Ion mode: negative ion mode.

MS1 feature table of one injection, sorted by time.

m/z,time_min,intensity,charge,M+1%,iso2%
173.865,4.35,9.7e0,-,-,-
759.240,4.35,4.1e0,-,-,-
777.252,4.36,2.5e1,-,-,-
102.950,4.36,2.1e1,-,-,-
779.261,4.37,1.2e1,-,-,-
902.276,4.37,9.1e0,-,-,-
431.098,4.38,2.7e1,-,-,-
162.979,4.39,8.1e0,-,-,-
432.108,4.39,6.1e0,-,-,-
482.093,4.40,1.6e1,-,-,-
103.920,4.40,1.1e1,-,-,-
115.920,4.40,5.1e0,-,-,-
922.340,4.40,3.0e0,-,-,-
183.014,4.41,1.8e1,-,-,-
584.094,4.41,1.3e1,-,-,-
179.053,4.41,8.1e0,-,-,-
306.078,4.41,1.0e1,-,-,-
218.867,4.42,6.1e0,-,-,-
622.118,4.43,1.2e1,-,-,-
793.126,4.43,7.3e0,-,-,-
674.232,4.46,8.1e0,-,-,-
102.949,4.46,1.7e1,-,-,-
728.202,4.46,8.1e0,-,-,-
1018.389,4.48,1.8e1,-,-,-
115.924,4.48,1.1e1,-,-,-
593.179,4.50,1.1e1,-,-,-
1028.285,4.52,2.3e1,-,-,-
226.873,4.52,1.3e1,-,-,-
128.930,4.52,6.1e0,-,-,-
777.249,4.53,2.3e1,-,-,-
577.970,4.53,1.3e1,-,-,-
146.045,4.53,1.2e1,-,-,-
103.917,4.53,1.0e1,-,-,-
753.218,4.54,3.4e1,-,-,-
537.988,4.54,5.1e0,-,-,-
824.300,4.56,2.8e1,-,-,-
486.114,4.57,3.3e1,-,-,-
473.155,4.57,2.4e1,-,-,-
777.275,4.57,1.7e1,-,-,-
463.168,4.57,1.3e1,-,-,-
